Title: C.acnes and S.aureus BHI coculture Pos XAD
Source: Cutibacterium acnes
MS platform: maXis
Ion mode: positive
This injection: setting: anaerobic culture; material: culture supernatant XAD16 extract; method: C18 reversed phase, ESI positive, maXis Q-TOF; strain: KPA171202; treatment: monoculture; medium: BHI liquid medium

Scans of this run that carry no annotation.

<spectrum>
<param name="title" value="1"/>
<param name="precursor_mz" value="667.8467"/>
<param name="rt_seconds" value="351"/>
<mzs>120.0838 147.0777 209.0924 217.1330 229.1564 244.1298 245.1303 268.1660 278.1489 294.1823 296.1605 341.1813 342.1854 391.2338 395.2300 419.2289 526.2704 599.3201 600.3169 617.3326 665.3261 666.3311</mzs>
<intensities>46 66 50 40 98 623 93 42 93 45 71 999 200 53 44 65 102 101 62 50 77 52</intensities>
</spectrum>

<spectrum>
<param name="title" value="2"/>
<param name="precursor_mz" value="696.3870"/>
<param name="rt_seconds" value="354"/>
<mzs>120.0820 201.1225 211.1446 217.1197 229.1552 230.1111 244.1303 245.1133 246.1180 267.1347 308.1935 318.1659 342.1844 380.2177 427.2690 455.2666 472.2911 481.2642 583.3248 584.3226 638.3494 694.3167</mzs>
<intensities>47 102 54 161 208 55 94 999 120 151 47 47 101 88 56 120 64 89 253 87 79 49</intensities>
</spectrum>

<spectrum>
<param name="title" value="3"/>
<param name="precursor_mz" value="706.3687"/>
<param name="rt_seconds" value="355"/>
<mzs>136.0772 183.1487 213.0871 217.1345 230.1136 231.1171 245.1239 252.1346 312.1553 337.2228 338.2243 365.2175 366.2194 383.2273 399.2002 411.2231 412.2264 574.2861 594.3237 595.3304 609.3378 610.3436</mzs>
<intensities>52 53 48 47 999 118 51 42 97 198 45 263 50 249 47 398 84 131 167 53 180 64</intensities>
</spectrum>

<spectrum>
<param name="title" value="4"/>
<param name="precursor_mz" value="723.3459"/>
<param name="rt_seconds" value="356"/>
<mzs>146.0826 212.1033 229.1545 230.1155 230.1582 280.2006 289.1033 343.1996 360.1396 379.1962 439.2894 440.2485 440.2896 441.2537 516.2115 526.2138 534.2198 535.2235 605.2637 647.3022 673.2802 720.3573</mzs>
<intensities>54 257 999 49 128 62 170 61 181 60 191 356 72 93 49 34 180 65 37 87 43 65</intensities>
</spectrum>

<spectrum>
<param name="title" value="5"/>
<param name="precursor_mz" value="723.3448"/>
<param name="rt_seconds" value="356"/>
<mzs>146.0820 184.1083 212.1030 229.1545 230.1572 244.1295 289.1026 343.1981 360.1386 361.1424 423.2247 439.2915 440.2484 441.2516 516.2065 526.2153 534.2201 535.2213 605.2538 647.2994 673.2806 720.3624</mzs>
<intensities>63 44 259 999 145 41 165 63 174 38 38 132 381 83 45 38 226 70 42 65 55 68</intensities>
</spectrum>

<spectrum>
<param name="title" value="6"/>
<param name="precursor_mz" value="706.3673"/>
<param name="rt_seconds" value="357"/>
<mzs>136.0771 183.1500 213.0860 229.1543 230.1138 231.1166 244.1291 245.1180 252.1335 312.1553 337.2232 338.2274 365.2163 366.2169 383.2279 399.2003 411.2224 412.2263 574.2825 594.3215 595.3273 609.3383</mzs>
<intensities>51 91 103 139 999 111 50 77 54 92 229 50 278 48 260 74 393 110 102 183 61 129</intensities>
</spectrum>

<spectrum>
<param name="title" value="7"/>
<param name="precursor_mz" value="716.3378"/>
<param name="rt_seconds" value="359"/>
<mzs>183.1482 187.0721 212.1023 215.1404 229.1550 230.1162 230.1574 244.1289 245.1153 275.0849 314.1519 346.1226 364.1903 385.2214 428.2196 439.2874 440.2490 441.2525 516.2106 534.2159 535.2271 647.3228</mzs>
<intensities>73 85 217 50 999 148 146 164 165 175 64 103 50 65 76 64 238 89 49 199 61 48</intensities>
</spectrum>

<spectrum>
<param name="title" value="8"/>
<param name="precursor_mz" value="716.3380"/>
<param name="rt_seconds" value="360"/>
<mzs>183.1455 212.1011 213.1197 217.1261 229.1550 230.1129 230.1568 231.1197 244.1283 245.1181 271.1271 275.0875 346.1193 364.1796 384.2134 385.2118 440.2489 441.2524 483.2818 534.2184 535.2336 647.3060</mzs>
<intensities>75 135 64 97 999 322 90 98 152 93 92 147 68 104 152 65 190 83 68 135 56 55</intensities>
</spectrum>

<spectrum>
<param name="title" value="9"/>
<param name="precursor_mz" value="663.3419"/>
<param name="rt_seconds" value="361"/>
<mzs>136.0766 169.1334 217.1351 221.1304 222.1248 229.1550 230.1122 230.1573 233.1276 244.1275 245.1211 250.1201 259.1817 261.1244 262.1266 279.1343 287.1738 338.1329 376.1836 383.2271 415.2181 437.1995</mzs>
<intensities>180 212 220 225 404 817 595 257 741 319 427 316 515 999 176 246 552 232 550 327 617 225</intensities>
</spectrum>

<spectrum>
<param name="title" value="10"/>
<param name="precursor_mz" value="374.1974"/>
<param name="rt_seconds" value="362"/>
<mzs>116.0727 120.0829 124.1134 128.1084 130.0631 136.0761 153.1407 167.0835 167.1215 168.1240 181.1353 183.1475 197.1255 209.1300 211.1421 213.1241 214.1280 229.1432 231.1147 233.1259 261.1277 326.2092</mzs>
<intensities>225 96 155 51 35 186 42 68 168 46 250 57 43 249 62 999 128 40 135 228 51 111</intensities>
</spectrum>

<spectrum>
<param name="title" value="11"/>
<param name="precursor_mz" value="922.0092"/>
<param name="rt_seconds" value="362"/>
<mzs>166.0861 187.1098 215.1410 227.1037 229.1562 230.1629 244.1317 245.1142 296.1196 312.1586 340.1588 344.1813 345.1875 395.1908 413.2038 440.2499 453.2442 486.2814 490.2733 532.2731 599.2908 922.0129</mzs>
<intensities>68 45 64 39 163 53 91 139 43 48 35 118 32 100 50 45 42 35 43 68 41 999</intensities>
</spectrum>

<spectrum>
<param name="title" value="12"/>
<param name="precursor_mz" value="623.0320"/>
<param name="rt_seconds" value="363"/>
<mzs>125.9929 229.1547 289.9437 311.9490 331.9534 351.9579 353.9540 373.9630 393.9709 413.9754 415.9713 455.9860 457.9819 475.9923 477.9877 478.9901 540.0045 541.0109 558.0158 559.0184 623.0320</mzs>
<intensities>33 43 53 40 96 85 58 40 194 120 113 132 58 205 326 34 918 99 302 49 999</intensities>
</spectrum>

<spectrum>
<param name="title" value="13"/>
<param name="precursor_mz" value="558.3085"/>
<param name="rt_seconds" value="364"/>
<mzs>126.0920 151.0521 163.0513 183.1495 195.1155 197.1278 211.1444 215.1386 219.1132 220.1149 229.1551 230.1129 236.1391 237.1253 263.1346 264.1345 302.1529 308.1964 360.1963 391.2322 409.2376 537.3025</mzs>
<intensities>51 280 152 55 67 57 64 265 460 151 152 89 999 155 47 196 47 68 50 79 47 74</intensities>
</spectrum>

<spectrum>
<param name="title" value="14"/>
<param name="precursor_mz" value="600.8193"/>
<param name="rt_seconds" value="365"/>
<mzs>136.0770 155.0835 183.1490 211.1444 217.1343 229.1542 230.1574 245.1292 247.1185 261.1229 263.1382 275.1139 286.1761 312.1541 337.2226 360.1927 383.2274 384.2313 399.2000 411.2218 412.2280 530.2975</mzs>
<intensities>148 126 122 160 168 711 83 160 152 70 76 142 229 160 77 112 999 256 98 299 76 77</intensities>
</spectrum>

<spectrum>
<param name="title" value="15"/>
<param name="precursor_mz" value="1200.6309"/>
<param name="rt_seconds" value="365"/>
<mzs>217.1323 229.1555 245.1154 286.1757 365.2190 383.2282 384.2314 385.2317 399.2022 408.1906 411.2235 412.2293 574.2859 575.2899 627.3506 628.3510 629.3562 790.4126 791.4180 818.4056 889.4799 1200.6401</mzs>
<intensities>23 91 22 34 21 999 203 26 80 33 146 33 168 71 673 246 47 143 55 47 25 21</intensities>
</spectrum>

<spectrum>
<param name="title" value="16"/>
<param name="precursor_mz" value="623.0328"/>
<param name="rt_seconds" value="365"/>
<mzs>287.9470 289.9435 291.9390 331.9535 333.9504 351.9595 353.9557 393.9699 395.9661 413.9777 415.9709 455.9852 457.9801 475.9925 477.9882 478.9873 540.0057 541.0072 558.0165 559.0157 623.0312</mzs>
<intensities>44 49 42 99 38 56 35 177 38 119 137 143 66 214 365 38 914 102 272 35 999</intensities>
</spectrum>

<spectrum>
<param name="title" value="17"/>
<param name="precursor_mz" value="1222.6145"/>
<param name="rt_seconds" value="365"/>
<mzs>229.1550 230.1107 245.1145 344.1872 360.2012 376.1913 383.2284 384.2281 440.2480 574.2822 575.2967 583.3362 627.3527 628.3563 629.3555 685.3842 769.3560 770.3518 790.4130 828.4249 926.5048 1222.6191</mzs>
<intensities>137 32 79 60 43 49 284 98 191 62 31 45 146 95 39 68 54 39 39 32 43 999</intensities>
</spectrum>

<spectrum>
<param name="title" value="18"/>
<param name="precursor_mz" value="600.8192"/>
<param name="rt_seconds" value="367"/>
<mzs>116.0752 136.0762 155.0824 183.1506 211.1435 215.1392 217.1351 229.1555 230.1594 244.1312 245.1362 247.1222 263.1400 273.1319 275.1148 286.1760 312.1562 326.2046 360.1935 383.2271 384.2315 411.2266</mzs>
<intensities>160 125 130 277 398 147 338 646 173 140 558 354 201 122 342 226 155 143 375 999 230 289</intensities>
</spectrum>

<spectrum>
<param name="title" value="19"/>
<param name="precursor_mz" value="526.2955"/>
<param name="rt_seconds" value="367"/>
<mzs>98.0999 120.0819 126.0568 195.1129 197.1652 198.1685 209.0918 215.1398 217.1323 225.1608 229.1541 245.1146 246.1163 314.1783 342.1806 343.1842 355.1648 427.2688 455.2637 456.2683 472.2918 523.2536</mzs>
<intensities>50 93 50 68 292 58 46 46 66 182 61 999 128 46 375 72 45 151 298 59 117 44</intensities>
</spectrum>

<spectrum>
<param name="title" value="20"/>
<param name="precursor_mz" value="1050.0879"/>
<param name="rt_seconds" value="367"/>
<mzs>225.1559 245.1134 246.1161 322.2126 342.1813 344.1799 355.1584 356.1507 373.1750 455.2657 472.2831 583.3232 584.3247 585.3333 679.4119 807.4774 808.4792 809.4902 827.4306 828.4331 829.4427 926.5098</mzs>
<intensities>52 999 72 43 83 49 46 50 192 101 60 571 235 46 78 359 172 45 923 419 78 51</intensities>
</spectrum>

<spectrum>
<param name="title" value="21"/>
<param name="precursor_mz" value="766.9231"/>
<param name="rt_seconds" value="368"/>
<mzs>169.1344 199.1073 227.1028 229.1562 310.1390 342.1803 344.1812 345.1832 381.2123 382.2133 409.2066 410.2119 455.2623 480.2824 481.2848 508.2765 509.2793 583.3243 584.3279 607.3458 608.3471 682.3911</mzs>
<intensities>173 90 265 115 176 85 962 143 266 81 835 154 163 231 76 999 255 652 232 372 132 80</intensities>
</spectrum>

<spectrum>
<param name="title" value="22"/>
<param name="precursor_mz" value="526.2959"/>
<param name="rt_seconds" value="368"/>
<mzs>98.0986 120.0823 148.0618 181.1015 195.1133 197.1654 217.1308 225.1623 229.1547 245.1135 246.1157 342.1811 343.1848 355.1640 410.1706 411.1720 427.2699 455.2643 456.2671 472.2859 523.2514 524.2525</mzs>
<intensities>61 197 52 45 79 270 82 279 101 999 182 424 77 44 120 78 119 305 81 115 130 94</intensities>
</spectrum>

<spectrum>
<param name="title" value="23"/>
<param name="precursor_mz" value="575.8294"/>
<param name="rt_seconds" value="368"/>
<mzs>120.0822 195.1139 197.1660 199.1091 215.1395 217.1333 222.1228 225.1593 227.1033 229.1197 229.1572 245.1281 247.1303 268.2029 326.2073 327.2114 342.1817 344.1815 345.1815 427.2737 455.2662 472.2891</mzs>
<intensities>257 198 461 412 695 246 451 427 545 172 334 188 147 140 592 155 359 999 146 187 536 239</intensities>
</spectrum>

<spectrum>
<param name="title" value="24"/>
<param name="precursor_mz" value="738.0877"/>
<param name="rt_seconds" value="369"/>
<mzs>197.1293 199.1064 212.1014 217.1342 226.1562 227.1047 227.1587 229.1545 244.1270 245.1149 254.1490 342.1806 344.1812 345.1837 440.2497 455.2619 472.2931 486.2719 534.2202 583.3260 584.3276 638.3503</mzs>
<intensities>126 113 170 92 410 294 92 999 122 198 286 116 863 180 332 125 85 92 96 390 180 199</intensities>
</spectrum>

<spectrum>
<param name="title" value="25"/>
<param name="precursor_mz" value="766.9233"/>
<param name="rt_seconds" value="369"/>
<mzs>169.1340 197.1293 199.1092 227.1023 229.1527 296.1947 310.1385 342.1803 344.1801 345.1826 381.2127 409.2069 410.2119 455.2658 480.2816 508.2749 509.2768 583.3240 584.3267 607.3445 608.3497 682.3930</mzs>
<intensities>157 80 94 261 100 91 178 99 999 158 249 665 188 138 209 940 257 636 204 320 104 93</intensities>
</spectrum>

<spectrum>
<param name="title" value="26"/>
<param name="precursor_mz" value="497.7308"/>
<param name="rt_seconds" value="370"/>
<mzs>116.0722 136.0772 185.0547 198.0892 229.1544 231.0578 233.1261 233.1656 234.1283 244.0945 245.1316 248.0885 261.1237 262.1066 279.1308 313.1188 331.1218 341.1823 342.0982 359.1206 391.1611 461.1688</mzs>
<intensities>999 474 185 132 501 95 428 95 99 166 127 224 169 114 273 119 97 95 103 280 147 129</intensities>
</spectrum>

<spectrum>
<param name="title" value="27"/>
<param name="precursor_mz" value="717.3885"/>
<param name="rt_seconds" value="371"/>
<mzs>169.1348 229.1526 244.1308 245.1136 246.1157 296.1982 310.1397 342.1799 381.2122 409.2077 410.2112 455.2645 472.2926 480.2814 508.2759 509.2802 555.3280 583.3231 584.3258 607.3441 608.3459 682.3976</mzs>
<intensities>96 57 48 999 122 47 125 89 176 441 92 109 54 130 410 131 51 410 156 109 50 54</intensities>
</spectrum>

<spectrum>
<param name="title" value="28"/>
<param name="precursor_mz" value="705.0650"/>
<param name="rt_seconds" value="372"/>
<mzs>226.1539 229.1545 230.1132 244.1290 245.1140 246.1178 254.1510 266.1473 340.1487 342.1812 383.1910 397.2454 409.2373 411.1881 440.2494 455.2654 583.3230 584.3235 593.3646 638.3469 639.3484 644.0073</mzs>
<intensities>218 125 64 444 999 137 149 61 142 126 73 59 63 210 67 84 261 104 82 94 56 56</intensities>
</spectrum>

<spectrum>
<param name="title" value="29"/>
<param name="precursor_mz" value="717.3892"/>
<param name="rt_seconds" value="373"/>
<mzs>169.1350 197.1293 229.1553 244.1283 245.1136 246.1160 296.1962 310.1395 342.1798 381.2126 382.2166 409.2068 410.2088 455.2642 480.2806 508.2768 509.2798 555.3301 583.3233 584.3264 607.3450 682.3897</mzs>
<intensities>140 46 83 56 999 157 46 108 98 222 52 479 102 129 110 422 115 69 433 157 137 47</intensities>
</spectrum>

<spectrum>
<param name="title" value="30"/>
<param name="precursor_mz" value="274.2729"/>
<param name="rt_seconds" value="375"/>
<mzs>103.0606 106.0897 115.0566 130.0676 145.0822 156.0829 161.0869 168.0804 179.0331 184.0743 185.0744 186.0792 195.0938 202.0881 203.0864 212.2391 228.0842 230.2455 246.1144 255.0622 256.2647 274.2738</mzs>
<intensities>37 85 26 39 27 57 28 28 26 128 47 34 29 98 33 29 46 33 27 31 181 999</intensities>
</spectrum>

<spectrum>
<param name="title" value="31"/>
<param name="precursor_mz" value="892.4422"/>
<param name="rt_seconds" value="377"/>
<mzs>151.0496 197.1273 215.1379 222.1237 223.1102 226.1207 227.0973 229.1557 230.1180 244.1264 245.1129 250.1185 284.1222 342.1781 344.1810 369.2119 383.2296 397.2083 428.2142 496.2767 643.3340 644.3395</mzs>
<intensities>144 154 181 964 184 130 136 417 194 223 261 756 353 131 228 270 193 777 149 306 999 303</intensities>
</spectrum>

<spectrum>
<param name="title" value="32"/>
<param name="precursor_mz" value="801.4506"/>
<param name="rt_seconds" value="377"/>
<mzs>215.1363 229.1544 230.1136 244.1276 245.1142 263.1373 264.1441 308.1972 326.1703 344.1840 360.1911 361.1959 375.1349 409.2447 412.1838 440.2551 452.1816 459.2612 537.2982 638.3497 639.3546 799.4976</mzs>
<intensities>53 108 38 57 55 91 35 34 35 59 999 206 71 41 45 34 88 57 32 87 46 75</intensities>
</spectrum>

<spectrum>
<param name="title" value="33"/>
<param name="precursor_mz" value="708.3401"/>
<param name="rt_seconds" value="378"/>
<mzs>159.0923 185.0943 212.1045 229.1534 230.1131 230.1577 241.0820 244.1279 245.1143 259.0923 302.1306 323.1719 326.2048 330.1279 331.1645 343.1936 375.1367 428.2140 440.2484 441.2496 534.2208 647.3087</mzs>
<intensities>64 77 217 999 64 163 432 175 232 230 101 59 62 162 61 87 121 124 295 84 174 90</intensities>
</spectrum>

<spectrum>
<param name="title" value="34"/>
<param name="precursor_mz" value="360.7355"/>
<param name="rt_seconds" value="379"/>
<mzs>130.0539 136.0758 140.1445 147.0768 149.0792 154.1598 155.1430 155.1624 169.1313 200.1631 211.1814 226.1159 227.1051 232.0716 244.1289 245.0672 253.1824 253.2266 254.2308 281.2225 282.2206 298.1259</mzs>
<intensities>90 59 434 203 59 329 44 48 57 62 46 49 126 47 321 50 69 999 210 694 84 44</intensities>
</spectrum>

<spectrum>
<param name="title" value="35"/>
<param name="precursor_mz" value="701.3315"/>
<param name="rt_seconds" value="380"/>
<mzs>183.1500 212.1037 215.1405 227.0650 229.1548 230.1126 230.1599 244.1290 245.0741 245.1107 247.1228 288.1159 316.1150 320.1612 326.2079 331.1578 375.1360 396.1849 428.2120 440.2534 534.2215 644.0121</mzs>
<intensities>62 83 56 54 999 76 198 107 106 156 49 110 215 61 83 79 113 59 72 127 116 77</intensities>
</spectrum>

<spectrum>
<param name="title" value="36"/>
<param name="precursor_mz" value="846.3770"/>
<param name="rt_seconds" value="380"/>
<mzs>215.1376 217.0828 227.1053 229.1558 230.1115 234.1107 244.1301 245.1134 329.1832 344.1822 360.1894 443.2225 576.1729 583.3220 595.2692 644.0087 670.3412 671.3441 693.2411 757.3707 843.4075 844.4295</mzs>
<intensities>300 220 200 234 347 373 259 854 207 275 246 203 186 210 305 222 999 463 301 256 572 232</intensities>
</spectrum>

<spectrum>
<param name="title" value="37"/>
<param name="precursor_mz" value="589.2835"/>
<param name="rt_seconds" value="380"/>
<mzs>143.1195 151.0516 155.0825 173.0562 183.1488 189.1220 217.1348 219.1127 229.1554 230.1142 236.1386 240.1380 255.1159 258.1446 261.1600 263.1410 264.1342 283.1073 286.1416 304.1513 326.2090 327.2081</mzs>
<intensities>244 231 229 476 348 209 290 493 959 459 844 202 272 173 177 179 185 205 207 515 999 373</intensities>
</spectrum>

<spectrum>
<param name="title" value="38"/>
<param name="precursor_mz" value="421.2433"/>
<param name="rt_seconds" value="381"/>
<mzs>120.0822 151.1242 152.1259 156.0490 167.1172 179.1207 180.1221 207.1140 208.1177 215.1405 216.1424</mzs>
<intensities>24 695 75 21 25 279 40 999 97 347 37</intensities>
</spectrum>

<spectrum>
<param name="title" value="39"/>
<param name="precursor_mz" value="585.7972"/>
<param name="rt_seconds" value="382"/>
<mzs>155.0837 183.1496 213.0882 217.1355 229.1566 230.1136 231.1183 236.1406 244.1273 245.1301 252.1367 261.1592 263.1407 289.1552 304.1504 305.1494 326.2068 337.2233 342.1818 360.1862 365.2204 399.2034</mzs>
<intensities>78 153 138 100 205 999 175 118 60 107 102 115 65 107 89 89 199 206 60 63 125 62</intensities>
</spectrum>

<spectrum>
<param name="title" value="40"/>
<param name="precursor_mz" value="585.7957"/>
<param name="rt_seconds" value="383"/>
<mzs>155.0839 183.1480 211.1443 213.0876 217.1330 229.1545 230.1139 231.1210 236.1423 244.1288 252.1355 259.1186 261.1581 263.1426 289.1539 305.1529 326.2076 337.2217 356.1704 360.1721 365.2177 399.2039</mzs>
<intensities>114 243 250 135 113 228 999 356 154 76 87 211 94 77 111 133 418 232 145 79 136 146</intensities>
</spectrum>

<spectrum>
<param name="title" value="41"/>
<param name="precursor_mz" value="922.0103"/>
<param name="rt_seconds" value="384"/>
<mzs>136.0815 173.1226 183.1475 197.1245 203.1062 215.1405 229.1203 229.1537 230.1145 230.1537 244.1309 245.1216 274.0894 326.2061 344.1852 406.1931 428.2198 536.2804 539.2510 541.2170 638.3560 922.0094</mzs>
<intensities>32 32 36 40 32 83 32 74 57 31 88 120 31 46 62 84 46 57 33 34 31 999</intensities>
</spectrum>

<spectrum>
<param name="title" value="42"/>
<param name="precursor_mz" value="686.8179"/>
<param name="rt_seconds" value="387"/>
<mzs>167.0813 212.1029 215.1383 229.1551 230.1145 230.1591 245.1144 343.1955 353.2275 384.1414 406.1941 423.2226 440.2484 441.2472 453.1603 471.1688 534.2192 535.2264 583.3188 600.2316 622.0225 647.3024</mzs>
<intensities>62 264 117 999 69 147 298 80 109 106 167 63 201 77 92 64 137 54 83 66 56 87</intensities>
</spectrum>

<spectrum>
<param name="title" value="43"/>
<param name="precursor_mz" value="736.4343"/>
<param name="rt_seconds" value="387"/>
<mzs>229.1527 230.1155 244.1307 251.1744 307.1258 406.1941 407.1974 408.2002</mzs>
<intensities>48 24 73 22 130 999 187 43</intensities>
</spectrum>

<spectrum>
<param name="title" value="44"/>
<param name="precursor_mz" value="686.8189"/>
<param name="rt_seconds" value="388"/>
<mzs>167.0825 185.0947 211.1461 212.1034 215.1409 229.1548 230.1142 230.1580 244.1267 245.1136 309.1428 342.1819 343.1941 384.1377 440.2500 441.2504 453.1618 516.2009 534.2183 583.3201 600.2304 647.3057</mzs>
<intensities>55 51 62 199 50 999 57 134 63 223 54 48 49 89 233 56 115 57 114 62 73 75</intensities>
</spectrum>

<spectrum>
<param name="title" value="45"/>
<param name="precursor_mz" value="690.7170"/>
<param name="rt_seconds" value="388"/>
<mzs>133.0880 167.0833 183.1519 197.1289 211.1451 212.1026 215.1383 227.0642 229.1541 230.1136 230.1578 244.1325 245.1127 342.1856 343.1846 406.1916 440.2486 455.2626 534.2210 583.3232 584.3247 638.3506</mzs>
<intensities>109 113 97 93 90 103 189 126 999 162 202 85 923 144 93 176 170 139 96 290 88 120</intensities>
</spectrum>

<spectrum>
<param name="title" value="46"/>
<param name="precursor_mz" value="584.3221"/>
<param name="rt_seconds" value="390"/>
<mzs>116.0717 164.0462 171.0787 183.1489 199.1065 211.1431 212.1499 227.1032 229.1563 230.1174 231.1243 232.1293 244.1291 245.1263 259.1198 260.1193 260.1388 284.1255 326.2109 342.1835 356.1711 558.0056</mzs>
<intensities>97 199 86 703 150 480 84 207 238 82 999 122 234 182 492 101 85 97 81 84 100 101</intensities>
</spectrum>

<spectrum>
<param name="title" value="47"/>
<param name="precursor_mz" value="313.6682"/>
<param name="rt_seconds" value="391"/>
<mzs>116.0721 132.1017 156.1014 178.0615 180.0619 183.1540 205.0704 206.0555 207.0597 211.1464 217.0687 273.1335 274.1382 301.1280 302.1265</mzs>
<intensities>180 30 57 110 21 33 63 343 40 29 79 999 210 194 23</intensities>
</spectrum>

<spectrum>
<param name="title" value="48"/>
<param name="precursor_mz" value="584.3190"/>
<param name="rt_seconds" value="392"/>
<mzs>116.0719 136.0772 155.0823 164.0451 183.1497 197.1256 211.1442 212.1413 215.1401 229.1517 230.1118 231.1250 232.1253 244.1275 245.1178 259.1187 260.1209 284.1207 342.1821 344.1838 356.1709 558.0157</mzs>
<intensities>125 114 206 228 547 112 599 114 120 210 107 999 137 145 112 378 110 169 155 106 156 123</intensities>
</spectrum>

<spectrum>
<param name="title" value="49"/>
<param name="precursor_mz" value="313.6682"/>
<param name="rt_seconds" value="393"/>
<mzs>116.0725 132.1056 156.1043 178.0624 183.1545 188.0461 205.0722 206.0550 231.0944 231.1204 255.1210 273.1342 274.1367 301.1302 302.1328</mzs>
<intensities>139 27 20 67 22 22 64 272 30 22 27 999 154 163 49</intensities>
</spectrum>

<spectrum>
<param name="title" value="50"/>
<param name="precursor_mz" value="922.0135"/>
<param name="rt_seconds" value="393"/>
<mzs>169.1316 183.1457 189.0877 197.1268 211.1460 212.0998 213.0870 215.1384 227.0997 229.1543 231.1026 244.1295 245.1244 261.1213 284.1312 326.2087 329.1891 340.1599 412.1930 648.3013 790.0047 922.0135</mzs>
<intensities>36 35 35 31 41 36 36 44 38 109 41 61 52 32 33 32 47 32 32 47 39 999</intensities>
</spectrum>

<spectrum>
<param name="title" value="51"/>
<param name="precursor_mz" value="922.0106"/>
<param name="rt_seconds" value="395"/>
<mzs>115.0909 116.0757 120.0827 183.1509 215.1398 217.1174 227.1062 229.1519 230.1139 244.1290 245.1151 263.1342 326.2075 327.2117 344.1802 440.2605 517.2237 531.2822 556.2367 583.3182 640.2343 922.0134</mzs>
<intensities>26 27 41 34 39 41 38 111 80 73 97 25 25 25 33 27 28 45 25 45 50 999</intensities>
</spectrum>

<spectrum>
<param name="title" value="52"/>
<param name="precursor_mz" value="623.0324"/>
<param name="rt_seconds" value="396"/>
<mzs>183.1501 206.0571 211.1442 229.1549 273.1357 289.9428 301.1286 331.9505 337.1740 351.9599 393.9700 413.9743 415.9724 455.9879 457.9839 475.9942 477.9897 478.9886 540.0068 541.0084 558.0168 623.0321</mzs>
<intensities>138 49 118 65 231 53 156 72 54 85 194 118 117 164 68 214 378 51 961 121 333 999</intensities>
</spectrum>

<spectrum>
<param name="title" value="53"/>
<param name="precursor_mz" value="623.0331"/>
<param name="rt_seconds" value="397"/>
<mzs>183.1487 211.1441 273.1343 287.9475 289.9413 291.9367 301.1301 331.9529 337.1735 351.9592 393.9700 395.9682 413.9763 415.9724 455.9857 457.9811 475.9930 477.9893 540.0063 541.0093 558.0157 623.0316</mzs>
<intensities>102 78 197 62 89 56 99 117 61 84 235 50 148 146 207 86 254 396 987 124 383 999</intensities>
</spectrum>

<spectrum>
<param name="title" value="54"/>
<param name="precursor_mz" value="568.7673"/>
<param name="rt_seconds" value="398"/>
<mzs>141.1028 155.0799 169.0981 186.1233 187.1058 187.1270 201.1252 214.1187 229.1170 230.1157 256.1268 266.1531 284.1252 312.1562 330.1671 369.2126 397.2093 398.2109 428.1414 429.2354 468.2827 496.2773</mzs>
<intensities>90 96 114 999 76 90 399 148 111 111 98 90 560 261 75 190 352 97 86 97 110 127</intensities>
</spectrum>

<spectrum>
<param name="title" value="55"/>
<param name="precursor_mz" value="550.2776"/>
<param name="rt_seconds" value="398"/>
<mzs>133.0852 136.0774 155.0818 183.1499 184.1532 213.0881 215.1358 217.1321 229.1538 230.1138 231.1151 234.1110 240.1688 244.1323 245.1263 252.1342 337.2226 338.2286 359.1574 360.1637 365.2138 366.2202</mzs>
<intensities>55 63 216 250 62 168 77 56 75 999 94 75 57 86 60 139 374 109 307 86 237 69</intensities>
</spectrum>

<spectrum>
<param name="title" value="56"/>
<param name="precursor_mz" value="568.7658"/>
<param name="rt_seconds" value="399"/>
<mzs>141.1036 155.0821 169.0981 186.1240 187.1275 201.1226 202.1253 214.1190 229.1203 230.1137 256.1296 266.1501 284.1238 285.1273 312.1537 313.1629 330.1675 369.2110 397.2075 398.2087 429.2314 496.2734</mzs>
<intensities>118 141 152 999 114 391 69 227 73 77 117 104 697 124 285 71 147 220 388 82 97 177</intensities>
</spectrum>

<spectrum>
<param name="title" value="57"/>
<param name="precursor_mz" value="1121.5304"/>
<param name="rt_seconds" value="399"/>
<mzs>213.1219 227.1040 229.1542 244.1323 245.1163 337.2244 338.2216 344.1825 365.2186 366.2199 583.3180 584.3149 594.3298 595.3294 596.3277 617.3129 781.4640 926.4797 927.4994 1104.4971 1105.5038 1121.5305</mzs>
<intensities>40 56 85 115 120 88 76 112 95 46 112 40 199 142 52 43 89 75 76 78 48 999</intensities>
</spectrum>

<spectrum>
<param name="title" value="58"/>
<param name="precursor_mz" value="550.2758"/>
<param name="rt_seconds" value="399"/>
<mzs>133.0876 136.0771 155.0841 183.1513 211.1465 213.0862 215.1398 229.0855 229.1536 230.1136 231.1145 234.1119 240.1680 244.1262 245.1247 252.1362 268.1672 274.1239 337.2235 338.2264 359.1559 365.2168</mzs>
<intensities>93 124 188 411 94 245 120 94 131 999 118 91 143 131 109 149 76 77 650 163 240 380</intensities>
</spectrum>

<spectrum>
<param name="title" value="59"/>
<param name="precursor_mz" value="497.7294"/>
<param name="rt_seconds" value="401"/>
<mzs>116.0727 117.0752 120.0832 136.0763 185.0566 198.0884 211.1418 230.0776 233.1280 233.1650 234.1298 244.0935 248.0866 261.1242 262.1032 279.1329 342.0887 359.1184 391.1612 392.1534 461.1732 478.2013</mzs>
<intensities>999 94 119 450 170 94 107 97 310 150 93 384 200 124 183 204 125 421 103 95 116 119</intensities>
</spectrum>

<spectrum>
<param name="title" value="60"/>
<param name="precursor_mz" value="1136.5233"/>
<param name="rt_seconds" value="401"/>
<mzs>186.1239 245.1156 284.1240 397.2064 496.2757 497.2729 527.2087 610.3203 611.3148 625.3289 640.2840 709.3837 710.3929 825.4340 826.4438 827.4482 923.4127 924.4142 925.4128 1038.5468 1039.5549 1136.5280</mzs>
<intensities>89 95 209 382 304 166 107 260 122 130 92 273 87 446 249 107 892 375 134 248 118 999</intensities>
</spectrum>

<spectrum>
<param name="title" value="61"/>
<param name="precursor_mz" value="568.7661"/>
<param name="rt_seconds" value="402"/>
<mzs>127.0878 141.1034 155.0825 169.0988 186.1242 187.1264 201.1238 214.1185 256.1283 266.1499 284.1237 285.1255 299.1001 300.1550 312.1548 330.1652 369.2125 397.2069 398.2131 429.2374 468.2807 496.2760</mzs>
<intensities>68 115 135 127 999 101 360 191 57 79 585 78 55 60 306 107 232 398 81 73 84 148</intensities>
</spectrum>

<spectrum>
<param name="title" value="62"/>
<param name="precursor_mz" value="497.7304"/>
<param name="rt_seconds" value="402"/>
<mzs>116.0719 120.0807 136.0772 152.0699 198.0840 211.1435 230.0809 231.0619 233.1273 244.0949 248.0852 261.1205 279.1349 313.1128 342.0894 359.1192 360.1212 391.1656 409.1641 461.1665 462.1747 478.1951</mzs>
<intensities>999 92 373 142 72 110 72 100 397 317 137 146 96 83 71 326 82 132 81 127 77 95</intensities>
</spectrum>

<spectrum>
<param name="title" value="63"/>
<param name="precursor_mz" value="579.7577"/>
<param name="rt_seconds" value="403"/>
<mzs>120.0792 127.0883 141.1035 155.0825 169.0990 186.1239 187.1036 187.1285 201.1234 208.1064 214.1197 215.1379 223.1596 229.1545 244.1270 245.1237 261.1235 284.1268 300.1646 304.1398 312.1523 397.2066</mzs>
<intensities>51 59 185 66 189 999 54 70 108 68 247 87 50 202 58 57 53 252 65 55 56 57</intensities>
</spectrum>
